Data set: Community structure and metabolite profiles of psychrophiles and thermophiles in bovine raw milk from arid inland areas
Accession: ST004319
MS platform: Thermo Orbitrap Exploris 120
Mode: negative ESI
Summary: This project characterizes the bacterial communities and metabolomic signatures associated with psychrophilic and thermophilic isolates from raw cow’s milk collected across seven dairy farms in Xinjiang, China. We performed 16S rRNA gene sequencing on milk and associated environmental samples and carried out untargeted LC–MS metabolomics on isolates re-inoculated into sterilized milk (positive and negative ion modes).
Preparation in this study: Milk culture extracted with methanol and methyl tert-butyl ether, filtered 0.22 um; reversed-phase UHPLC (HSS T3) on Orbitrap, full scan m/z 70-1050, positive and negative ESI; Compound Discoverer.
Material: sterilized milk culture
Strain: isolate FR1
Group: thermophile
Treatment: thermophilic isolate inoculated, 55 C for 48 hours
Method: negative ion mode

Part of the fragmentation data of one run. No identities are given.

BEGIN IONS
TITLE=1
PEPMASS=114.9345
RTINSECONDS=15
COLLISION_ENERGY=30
114.935 999
59.014 31
47.974 29
97.932 27
105.045 26
END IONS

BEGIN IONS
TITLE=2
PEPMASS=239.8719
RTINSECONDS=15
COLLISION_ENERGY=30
239.872 999
221.860 96
END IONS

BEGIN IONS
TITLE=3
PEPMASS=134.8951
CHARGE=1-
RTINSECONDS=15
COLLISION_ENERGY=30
134.895 999
92.026 10
END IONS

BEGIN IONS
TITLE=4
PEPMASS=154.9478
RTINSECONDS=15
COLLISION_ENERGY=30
154.948 999
111.021 488
86.174 256
73.224 226
66.428 220
63.452 208
END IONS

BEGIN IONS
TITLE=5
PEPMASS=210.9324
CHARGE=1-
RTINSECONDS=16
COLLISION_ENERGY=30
80.622 999
115.341 954
55.414 914
54.051 904
52.581 853
END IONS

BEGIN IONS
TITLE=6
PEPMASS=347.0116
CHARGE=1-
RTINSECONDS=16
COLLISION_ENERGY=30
173.046 999
58.163 272
52.003 231
145.288 211
184.343 204
83.361 202
106.285 197
END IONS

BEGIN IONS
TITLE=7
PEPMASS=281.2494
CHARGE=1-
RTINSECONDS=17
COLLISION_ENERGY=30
281.251 999
82.156 152
78.863 137
END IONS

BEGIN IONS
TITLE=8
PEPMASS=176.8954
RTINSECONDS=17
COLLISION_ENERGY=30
176.896 999
51.592 257
167.137 243
64.240 224
48.565 223
58.646 217
57.191 215
152.433 211
END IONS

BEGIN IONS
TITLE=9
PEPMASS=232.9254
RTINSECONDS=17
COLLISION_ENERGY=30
232.926 999
214.916 537
152.441 214
123.208 201
END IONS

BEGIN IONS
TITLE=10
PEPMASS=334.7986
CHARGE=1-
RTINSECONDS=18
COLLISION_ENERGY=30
334.800 999
136.150 255
155.902 231
252.288 227
END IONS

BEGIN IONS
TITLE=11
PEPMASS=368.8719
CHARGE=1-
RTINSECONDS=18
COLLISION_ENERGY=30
116.929 999
303.002 773
294.715 686
93.085 632
END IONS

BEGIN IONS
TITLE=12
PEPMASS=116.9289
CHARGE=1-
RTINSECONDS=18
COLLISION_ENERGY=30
116.929 999
99.926 21
73.030 7
END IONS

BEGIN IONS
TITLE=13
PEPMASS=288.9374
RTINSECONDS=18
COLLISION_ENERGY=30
174.957 999
57.423 479
52.668 441
119.633 396
249.514 381
174.357 378
59.088 366
END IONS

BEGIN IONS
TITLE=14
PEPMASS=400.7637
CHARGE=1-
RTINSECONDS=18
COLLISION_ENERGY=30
400.767 999
115.851 652
131.588 625
203.869 612
73.451 566
55.659 545
73.311 522
END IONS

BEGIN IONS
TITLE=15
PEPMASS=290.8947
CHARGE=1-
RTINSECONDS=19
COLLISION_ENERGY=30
75.673 999
77.659 973
86.958 938
52.664 922
66.882 899
283.745 876
70.686 818
END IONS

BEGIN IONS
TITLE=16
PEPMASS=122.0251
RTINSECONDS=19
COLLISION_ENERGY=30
122.025 999
99.206 165
58.870 139
68.702 129
END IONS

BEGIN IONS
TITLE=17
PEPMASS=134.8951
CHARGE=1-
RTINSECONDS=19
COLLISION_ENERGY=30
134.895 999
82.674 44
112.819 41
END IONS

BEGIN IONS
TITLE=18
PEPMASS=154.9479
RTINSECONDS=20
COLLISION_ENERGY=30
154.948 999
111.020 368
106.132 172
42.955 152
END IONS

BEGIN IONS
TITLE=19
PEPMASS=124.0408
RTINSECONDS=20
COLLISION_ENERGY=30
124.041 999
94.030 415
53.027 203
99.180 187
END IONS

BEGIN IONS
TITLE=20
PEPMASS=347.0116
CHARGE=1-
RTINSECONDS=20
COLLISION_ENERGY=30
140.004 999
173.046 997
183.507 995
79.611 972
70.480 971
END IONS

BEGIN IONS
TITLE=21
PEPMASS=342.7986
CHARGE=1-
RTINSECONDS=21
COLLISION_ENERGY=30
342.801 999
118.488 523
114.767 468
82.257 457
142.513 405
62.279 400
50.038 395
51.366 393
END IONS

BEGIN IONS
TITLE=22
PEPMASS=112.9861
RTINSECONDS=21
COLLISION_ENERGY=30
44.998 999
95.952 361
94.915 135
END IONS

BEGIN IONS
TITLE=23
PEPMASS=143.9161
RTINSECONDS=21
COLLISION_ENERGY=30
99.926 999
143.916 283
43.016 149
END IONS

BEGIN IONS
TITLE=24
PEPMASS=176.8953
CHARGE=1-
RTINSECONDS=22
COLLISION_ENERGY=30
176.895 999
72.090 225
74.063 223
101.101 215
168.102 196
END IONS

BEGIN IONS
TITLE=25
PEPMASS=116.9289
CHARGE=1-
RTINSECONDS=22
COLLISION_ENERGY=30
116.929 999
99.926 19
73.030 7
END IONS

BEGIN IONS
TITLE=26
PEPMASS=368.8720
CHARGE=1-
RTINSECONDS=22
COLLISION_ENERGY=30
155.883 999
116.929 980
272.457 882
117.833 807
END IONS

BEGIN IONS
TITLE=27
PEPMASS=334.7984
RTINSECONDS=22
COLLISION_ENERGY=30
334.800 999
152.999 284
301.315 271
99.030 237
62.988 221
220.108 215
END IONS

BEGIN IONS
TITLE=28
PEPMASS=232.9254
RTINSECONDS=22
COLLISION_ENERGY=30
232.926 999
214.916 664
190.919 258
97.083 221
72.023 216
138.124 204
END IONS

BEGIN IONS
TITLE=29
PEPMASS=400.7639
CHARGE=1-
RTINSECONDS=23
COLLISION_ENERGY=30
400.766 999
382.758 906
103.590 695
89.317 654
102.921 639
END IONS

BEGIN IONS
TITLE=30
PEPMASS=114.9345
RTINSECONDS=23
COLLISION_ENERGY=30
114.935 999
71.014 24
59.014 21
102.989 17
97.931 15
71.051 15
41.999 6
104.956 6
END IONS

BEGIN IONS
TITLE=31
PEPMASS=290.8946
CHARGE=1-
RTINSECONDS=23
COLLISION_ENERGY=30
91.082 999
60.878 933
END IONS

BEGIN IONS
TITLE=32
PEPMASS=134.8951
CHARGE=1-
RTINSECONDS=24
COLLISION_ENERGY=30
134.895 999
40.019 43
END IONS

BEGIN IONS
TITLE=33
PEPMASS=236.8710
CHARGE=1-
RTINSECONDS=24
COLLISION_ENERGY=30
236.871 999
59.907 132
125.429 124
120.984 119
57.238 115
55.157 112
END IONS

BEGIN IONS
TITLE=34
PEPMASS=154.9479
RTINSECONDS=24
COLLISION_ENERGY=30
154.949 999
111.020 429
44.004 287
124.947 257
61.909 254
94.028 222
73.062 219
END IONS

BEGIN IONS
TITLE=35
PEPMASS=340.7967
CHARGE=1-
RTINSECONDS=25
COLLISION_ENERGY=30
340.797 999
322.787 68
116.929 36
162.894 22
190.052 22
END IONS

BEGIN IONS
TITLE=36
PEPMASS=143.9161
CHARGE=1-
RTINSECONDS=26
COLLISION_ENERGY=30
99.926 999
143.917 199
44.994 106
56.087 102
END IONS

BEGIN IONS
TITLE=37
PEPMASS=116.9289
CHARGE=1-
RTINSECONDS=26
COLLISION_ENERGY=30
116.929 999
99.926 21
73.030 8
END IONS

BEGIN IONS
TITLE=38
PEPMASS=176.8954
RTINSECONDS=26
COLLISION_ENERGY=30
176.897 999
73.933 199
127.310 195
104.590 193
100.626 182
118.542 175
END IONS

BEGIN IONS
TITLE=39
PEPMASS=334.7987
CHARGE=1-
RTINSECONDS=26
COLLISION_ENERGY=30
334.799 999
316.786 409
53.055 343
270.257 324
END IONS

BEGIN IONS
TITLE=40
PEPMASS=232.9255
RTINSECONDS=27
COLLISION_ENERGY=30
232.925 999
214.917 395
180.007 251
57.269 244
54.230 222
82.794 213
78.666 204
END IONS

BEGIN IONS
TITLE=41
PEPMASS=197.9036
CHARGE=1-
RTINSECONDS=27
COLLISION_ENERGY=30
178.893 999
197.905 505
179.896 235
50.942 99
END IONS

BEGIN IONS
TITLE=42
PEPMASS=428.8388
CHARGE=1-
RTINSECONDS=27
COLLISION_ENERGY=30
116.929 999
253.716 368
95.610 353
52.170 329
260.070 329
73.785 293
END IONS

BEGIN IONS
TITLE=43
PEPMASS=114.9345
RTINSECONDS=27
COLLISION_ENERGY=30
114.935 999
59.014 39
76.666 35
110.855 34
55.808 31
69.309 31
50.882 29
END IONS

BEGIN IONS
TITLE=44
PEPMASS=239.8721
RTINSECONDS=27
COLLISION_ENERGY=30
239.872 999
60.719 110
64.311 108
102.864 98
70.867 91
END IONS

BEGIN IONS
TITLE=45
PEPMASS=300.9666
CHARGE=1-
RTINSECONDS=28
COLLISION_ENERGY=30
137.669 999
63.220 988
52.506 959
56.005 900
54.048 895
106.638 853
END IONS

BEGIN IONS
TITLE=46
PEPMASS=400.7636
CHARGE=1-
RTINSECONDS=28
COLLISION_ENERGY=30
400.764 999
382.752 853
80.127 733
54.815 657
336.699 640
74.770 602
END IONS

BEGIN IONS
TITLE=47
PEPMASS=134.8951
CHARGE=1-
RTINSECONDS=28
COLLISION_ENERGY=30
134.895 999
134.048 112
135.032 68
135.047 44
END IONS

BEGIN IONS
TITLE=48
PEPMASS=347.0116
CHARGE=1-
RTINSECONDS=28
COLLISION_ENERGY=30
173.046 999
261.830 152
81.233 149
END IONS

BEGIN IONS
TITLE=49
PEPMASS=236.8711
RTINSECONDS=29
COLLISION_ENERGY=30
236.871 999
135.135 110
END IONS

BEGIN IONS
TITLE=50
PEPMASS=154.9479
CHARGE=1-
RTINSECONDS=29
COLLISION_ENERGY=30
154.948 999
111.020 255
49.464 193
79.645 175
41.048 158
123.522 157
59.802 152
131.562 151
END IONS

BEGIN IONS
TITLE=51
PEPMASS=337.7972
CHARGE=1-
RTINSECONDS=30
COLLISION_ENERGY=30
52.865 999
138.112 966
END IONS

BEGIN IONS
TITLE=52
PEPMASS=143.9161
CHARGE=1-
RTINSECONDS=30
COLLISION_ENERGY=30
99.926 999
143.916 210
137.035 125
71.027 121
END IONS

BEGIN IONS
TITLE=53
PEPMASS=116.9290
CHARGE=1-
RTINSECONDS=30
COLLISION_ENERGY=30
116.929 999
99.926 19
73.030 7
END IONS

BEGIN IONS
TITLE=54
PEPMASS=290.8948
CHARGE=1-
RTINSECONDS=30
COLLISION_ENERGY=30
60.551 999
72.824 954
END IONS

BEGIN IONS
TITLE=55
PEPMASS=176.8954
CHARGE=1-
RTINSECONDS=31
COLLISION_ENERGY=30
176.897 999
158.638 277
159.891 273
46.502 250
64.316 238
END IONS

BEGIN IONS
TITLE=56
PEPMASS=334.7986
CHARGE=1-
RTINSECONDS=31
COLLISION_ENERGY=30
334.799 999
174.813 297
67.428 284
END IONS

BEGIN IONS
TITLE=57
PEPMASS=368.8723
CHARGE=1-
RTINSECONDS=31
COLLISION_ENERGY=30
338.205 999
210.307 888
258.137 869
100.477 792
END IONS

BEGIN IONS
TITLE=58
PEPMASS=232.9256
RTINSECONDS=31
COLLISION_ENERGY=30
232.926 999
62.523 401
81.451 313
214.915 310
123.351 286
85.824 286
76.414 269
END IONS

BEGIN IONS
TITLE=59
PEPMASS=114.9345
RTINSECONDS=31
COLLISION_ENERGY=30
114.935 999
102.989 25
71.014 24
71.051 21
59.014 20
97.932 19
44.998 9
END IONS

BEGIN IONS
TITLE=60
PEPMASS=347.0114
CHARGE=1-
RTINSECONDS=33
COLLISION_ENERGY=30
173.047 999
82.604 594
173.783 589
65.125 558
END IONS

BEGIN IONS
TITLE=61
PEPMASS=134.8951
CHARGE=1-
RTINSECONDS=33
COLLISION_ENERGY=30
134.895 999
79.083 45
END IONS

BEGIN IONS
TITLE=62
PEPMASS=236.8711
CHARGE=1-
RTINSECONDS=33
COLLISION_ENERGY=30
236.871 999
218.860 167
80.012 132
72.087 126
END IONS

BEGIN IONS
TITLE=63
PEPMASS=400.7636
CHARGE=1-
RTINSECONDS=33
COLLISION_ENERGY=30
400.764 999
382.757 690
78.914 499
201.239 472
END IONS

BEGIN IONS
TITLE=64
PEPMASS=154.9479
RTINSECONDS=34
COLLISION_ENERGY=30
154.948 999
111.020 266
45.397 208
68.160 207
46.972 206
END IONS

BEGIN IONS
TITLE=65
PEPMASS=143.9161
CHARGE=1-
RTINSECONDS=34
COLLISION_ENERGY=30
99.926 999
143.916 315
121.995 95
42.001 80
END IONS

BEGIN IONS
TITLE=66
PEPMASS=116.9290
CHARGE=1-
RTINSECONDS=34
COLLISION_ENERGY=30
116.929 999
99.926 19
73.030 8
END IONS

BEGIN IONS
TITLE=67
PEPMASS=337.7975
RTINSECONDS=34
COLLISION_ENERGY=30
337.797 999
319.788 277
64.230 245
126.551 218
50.599 207
51.818 202
96.640 200
END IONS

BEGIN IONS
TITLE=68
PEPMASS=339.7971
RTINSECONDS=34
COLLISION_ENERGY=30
339.798 999
170.036 264
226.877 263
END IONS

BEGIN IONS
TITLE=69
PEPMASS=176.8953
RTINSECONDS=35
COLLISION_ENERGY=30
176.896 999
92.241 180
86.055 155
END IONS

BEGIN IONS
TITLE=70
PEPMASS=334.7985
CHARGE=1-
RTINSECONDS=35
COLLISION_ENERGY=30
334.796 999
314.366 202
211.232 200
279.722 191
END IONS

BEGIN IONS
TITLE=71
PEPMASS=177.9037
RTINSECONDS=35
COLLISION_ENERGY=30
177.904 999
142.011 207
161.887 205
149.033 191
END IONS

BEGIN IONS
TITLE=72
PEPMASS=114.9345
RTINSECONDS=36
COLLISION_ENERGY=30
114.935 999
59.696 54
67.541 50
73.375 46
64.235 46
98.497 44
45.652 43
48.981 41
45.267 39
END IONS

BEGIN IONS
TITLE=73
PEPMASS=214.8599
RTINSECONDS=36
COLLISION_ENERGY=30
197.858 999
214.860 805
196.939 560
70.079 268
END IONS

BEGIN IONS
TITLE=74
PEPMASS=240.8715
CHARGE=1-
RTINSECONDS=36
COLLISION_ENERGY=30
240.871 999
241.003 187
239.874 164
239.813 117
END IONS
